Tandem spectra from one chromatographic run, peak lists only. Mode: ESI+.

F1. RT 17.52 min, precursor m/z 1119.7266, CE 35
ms2 = [
    (1091.823,514),
    (1087.100,2133),
    (1047.864,603),
    (1029.669,10000),
    (962.839,1177),
    (825.644,991),
    (677.311,3118)
]

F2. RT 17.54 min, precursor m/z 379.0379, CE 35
ms2 = [
    (311.058,10000),
    (310.052,3972)
]

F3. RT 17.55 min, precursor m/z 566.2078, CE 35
ms2 = [
    (554.305,756),
    (548.555,2622),
    (547.725,989),
    (545.355,842),
    (538.438,1581),
    (537.623,1489),
    (530.227,1700),
    (513.215,628),
    (509.397,424),
    (486.432,5244),
    (485.188,3569),
    (481.157,472),
    (468.028,888),
    (467.334,1115),
    (455.695,1056),
    (433.350,933),
    (429.401,674),
    (415.214,659),
    (410.949,888),
    (386.360,1251),
    (369.124,2118),
    (352.129,490),
    (324.989,1223),
    (321.985,433),
    (271.254,1638),
    (225.155,10000),
    (207.052,4109),
    (175.038,659)
]

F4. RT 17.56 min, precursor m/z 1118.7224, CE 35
ms2 = [
    (667.569,10000)
]

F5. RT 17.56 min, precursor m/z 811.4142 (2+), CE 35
ms2 = [
    (1222.612,561),
    (1221.566,541),
    (1166.677,333),
    (1165.587,1372),
    (1164.561,1405),
    (1066.535,556),
    (1065.574,665),
    (995.520,316),
    (801.832,674),
    (794.051,439),
    (793.319,586),
    (789.021,470),
    (788.230,1985),
    (737.449,2072),
    (736.633,10000),
    (727.718,472),
    (723.071,1013),
    (722.458,585),
    (680.879,893),
    (680.107,4814),
    (666.864,344),
    (666.089,1173)
]

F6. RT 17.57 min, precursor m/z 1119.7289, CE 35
ms2 = [
    (1101.790,2922),
    (1091.520,10000),
    (1014.480,3291),
    (910.815,1360),
    (772.544,1143),
    (501.782,1465)
]

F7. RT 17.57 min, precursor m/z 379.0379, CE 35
ms2 = [
    (310.958,10000),
    (310.048,4033)
]

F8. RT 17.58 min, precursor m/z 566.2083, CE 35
ms2 = [
    (548.653,5454),
    (538.279,1193),
    (531.084,3821),
    (526.307,934),
    (519.119,1163),
    (486.403,5986),
    (485.581,1483),
    (464.190,443),
    (453.172,868),
    (433.277,610),
    (403.343,995),
    (397.223,865),
    (385.401,720),
    (337.226,719),
    (325.041,808),
    (309.217,360),
    (233.141,393),
    (224.962,10000),
    (207.209,2551)
]

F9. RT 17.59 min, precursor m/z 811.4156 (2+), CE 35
ms2 = [
    (1222.620,714),
    (1221.616,592),
    (1166.609,487),
    (1165.562,1558),
    (1164.505,1415),
    (1066.524,519),
    (1065.488,632),
    (994.395,346),
    (802.235,387),
    (793.504,1105),
    (789.006,644),
    (788.155,1774),
    (737.427,1941),
    (736.652,10000),
    (728.137,441),
    (722.635,1349),
    (681.098,970),
    (680.151,4998),
    (666.576,841),
    (665.820,458),
    (308.278,368)
]

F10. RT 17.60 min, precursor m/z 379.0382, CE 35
ms2 = [
    (311.015,10000),
    (310.139,3975)
]

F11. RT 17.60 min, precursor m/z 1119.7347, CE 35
ms2 = [
    (1091.824,4263),
    (1087.022,5156),
    (1015.481,10000),
    (957.275,2629),
    (422.304,2180)
]

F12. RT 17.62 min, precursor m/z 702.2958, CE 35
ms2 = [
    (685.417,657),
    (684.528,1677),
    (680.530,386),
    (659.545,681),
    (638.047,729),
    (611.915,385),
    (608.270,437),
    (588.047,320),
    (535.258,509),
    (522.359,2205),
    (500.258,327),
    (484.357,965),
    (458.276,341),
    (457.486,435),
    (380.406,751),
    (344.267,377),
    (325.304,484),
    (300.295,337),
    (292.095,363),
    (245.238,1569),
    (236.815,2191),
    (219.193,10000),
    (201.152,366)
]

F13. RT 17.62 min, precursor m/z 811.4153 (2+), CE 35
ms2 = [
    (1222.482,692),
    (1221.568,447),
    (1166.574,437),
    (1165.513,1334),
    (1164.563,1400),
    (1066.617,487),
    (1065.501,491),
    (801.755,548),
    (793.604,854),
    (788.569,1611),
    (787.772,684),
    (737.486,2307),
    (736.639,10000),
    (727.773,323),
    (722.773,1322),
    (680.488,2942),
    (679.857,1919),
    (666.154,1076)
]

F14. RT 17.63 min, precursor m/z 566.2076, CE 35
ms2 = [
    (548.264,8428),
    (547.566,9497),
    (534.202,3091),
    (533.039,4453),
    (522.635,4202),
    (504.182,4858),
    (485.218,2389),
    (472.432,8369),
    (419.315,7065),
    (379.982,5596),
    (354.331,3875),
    (353.299,6362),
    (349.865,8560),
    (345.971,8638),
    (335.301,10000),
    (293.098,8325),
    (281.316,5898),
    (224.792,2483),
    (207.185,2524),
    (196.049,2068)
]

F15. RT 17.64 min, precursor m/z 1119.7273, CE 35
ms2 = [
    (1091.812,3960),
    (1075.446,10000),
    (1008.203,7666),
    (965.147,6040)
]

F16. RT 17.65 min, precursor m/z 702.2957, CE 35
ms2 = [
    (687.912,448),
    (684.334,636),
    (571.309,1075),
    (549.803,661),
    (522.467,963),
    (490.073,395),
    (236.970,2448),
    (219.169,10000)
]

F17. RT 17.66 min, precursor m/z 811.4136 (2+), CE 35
ms2 = [
    (1222.623,444),
    (1221.566,677),
    (1165.603,939),
    (1164.560,1521),
    (1066.500,434),
    (1065.470,773),
    (994.501,365),
    (801.809,838),
    (794.159,400),
    (793.412,486),
    (792.797,315),
    (788.969,488),
    (788.108,2125),
    (737.473,1475),
    (736.590,10000),
    (727.787,539),
    (723.129,613),
    (722.434,740),
    (680.523,2947),
    (679.776,2952),
    (666.112,1100)
]

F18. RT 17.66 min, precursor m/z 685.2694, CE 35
ms2 = [
    (670.417,10000),
    (668.293,2133),
    (667.458,8853),
    (657.186,3403),
    (646.643,6470),
    (629.732,4824),
    (626.421,1783),
    (624.370,1481),
    (611.442,2174),
    (606.205,2542),
    (572.790,2090),
    (570.642,1406),
    (568.525,1930),
    (564.248,1544),
    (552.300,5332),
    (550.999,3096),
    (522.631,1576),
    (485.352,1522),
    (476.233,6475),
    (472.433,1888),
    (456.250,1387),
    (429.986,6934),
    (418.444,1439),
    (399.117,1394),
    (342.100,1925),
    (341.314,1910),
    (325.766,1375),
    (219.266,9868)
]

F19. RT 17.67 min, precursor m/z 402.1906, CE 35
ms2 = [
    (387.076,1591),
    (303.801,301),
    (256.963,534),
    (233.882,897),
    (202.201,10000)
]

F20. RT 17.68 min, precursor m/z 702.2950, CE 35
ms2 = [
    (685.486,798),
    (684.337,1219),
    (674.338,370),
    (648.767,368),
    (645.580,2031),
    (610.041,557),
    (585.196,826),
    (571.303,1183),
    (569.284,508),
    (536.212,302),
    (522.345,2407),
    (516.902,1017),
    (514.306,558),
    (504.504,509),
    (468.916,378),
    (457.740,330),
    (411.326,908),
    (394.956,457),
    (358.191,1768),
    (344.983,597),
    (236.830,3887),
    (227.169,444),
    (219.214,10000),
    (200.932,330)
]

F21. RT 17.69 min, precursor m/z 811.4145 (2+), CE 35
ms2 = [
    (1222.571,645),
    (1221.608,480),
    (1166.527,406),
    (1165.590,1223),
    (1164.563,1168),
    (1066.652,541),
    (1065.490,483),
    (801.765,458),
    (793.932,636),
    (793.048,638),
    (788.656,1493),
    (788.032,958),
    (737.430,2279),
    (736.674,10000),
    (727.948,403),
    (723.568,302),
    (722.769,1100),
    (680.942,1299),
    (680.179,5210),
    (666.508,943),
    (665.808,337)
]

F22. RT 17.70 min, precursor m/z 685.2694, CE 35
ms2 = [
    (673.449,1844),
    (670.102,5708),
    (669.366,10000),
    (667.888,2581),
    (658.395,1818),
    (655.659,1571),
    (651.260,1416),
    (647.656,4260),
    (627.973,4373),
    (617.869,1995),
    (609.569,776),
    (601.003,866),
    (570.353,1427),
    (568.656,2319),
    (542.467,1570),
    (537.926,1350),
    (523.027,2695),
    (510.272,2485),
    (478.332,2223),
    (476.344,3418),
    (473.204,1377),
    (457.291,782),
    (445.740,1032),
    (430.017,3765),
    (372.341,845),
    (354.409,744),
    (342.103,743),
    (219.247,2054)
]

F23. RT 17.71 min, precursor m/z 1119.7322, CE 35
ms2 = [
    (837.353,10000),
    (697.555,6616)
]

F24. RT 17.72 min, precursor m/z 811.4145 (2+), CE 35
ms2 = [
    (1222.553,469),
    (1221.595,660),
    (1166.668,380),
    (1165.542,1031),
    (1164.563,1646),
    (1066.532,405),
    (1065.404,713),
    (994.469,401),
    (801.829,552),
    (794.067,485),
    (793.223,690),
    (788.593,1875),
    (787.833,867),
    (737.445,1761),
    (736.594,10000),
    (727.703,316),
    (722.719,1409),
    (681.051,804),
    (680.123,5044),
    (666.040,926)
]

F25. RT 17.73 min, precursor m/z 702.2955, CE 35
ms2 = [
    (685.839,2085),
    (685.210,2678),
    (684.609,5449),
    (664.979,2695),
    (660.180,2474),
    (648.606,985),
    (637.204,587),
    (623.617,3762),
    (613.314,2537),
    (612.114,4592),
    (607.494,542),
    (603.414,3345),
    (571.325,2128),
    (569.106,587),
    (552.759,6631),
    (522.879,677),
    (522.120,1541),
    (521.326,1190),
    (503.464,2368),
    (488.986,2207),
    (487.103,1744),
    (372.760,1646),
    (358.268,3489),
    (315.108,2097),
    (243.109,2683),
    (237.075,10000),
    (219.185,8804),
    (201.248,570)
]

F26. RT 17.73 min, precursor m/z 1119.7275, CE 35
ms2 = [
    (1092.683,1898),
    (1091.607,6387),
    (1087.142,7056),
    (1076.119,3882),
    (1009.149,1530),
    (876.234,10000)
]

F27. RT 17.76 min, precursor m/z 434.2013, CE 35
ms2 = [
    (416.357,1771),
    (402.046,386),
    (399.028,10000),
    (398.409,2969),
    (393.997,333),
    (392.898,311),
    (255.090,4658),
    (237.013,2866),
    (163.075,570),
    (148.105,306)
]

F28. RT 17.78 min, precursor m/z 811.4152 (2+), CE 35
ms2 = [
    (1222.520,487),
    (1221.564,546),
    (1166.636,411),
    (1165.565,1344),
    (1164.597,1392),
    (1066.397,517),
    (1065.403,528),
    (994.422,362),
    (801.752,400),
    (793.530,1141),
    (789.055,470),
    (788.261,1775),
    (737.538,1881),
    (736.665,10000),
    (727.793,468),
    (722.736,1101),
    (680.936,1181),
    (680.178,4631),
    (666.154,1172)
]

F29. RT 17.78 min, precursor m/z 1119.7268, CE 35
ms2 = [
    (1091.494,2030),
    (1086.837,10000),
    (845.473,4817),
    (669.639,7607)
]

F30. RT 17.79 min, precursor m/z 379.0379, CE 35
ms2 = [
    (310.960,10000),
    (310.044,4275)
]

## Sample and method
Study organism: Brassica oleracea var. capitata
Instrument: LTQ-FT (Thermo Fisher Scientific)
Run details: tissue: leaf; organism: Brassica oleracea var. capitata; cultivar: Hatukoi
Study: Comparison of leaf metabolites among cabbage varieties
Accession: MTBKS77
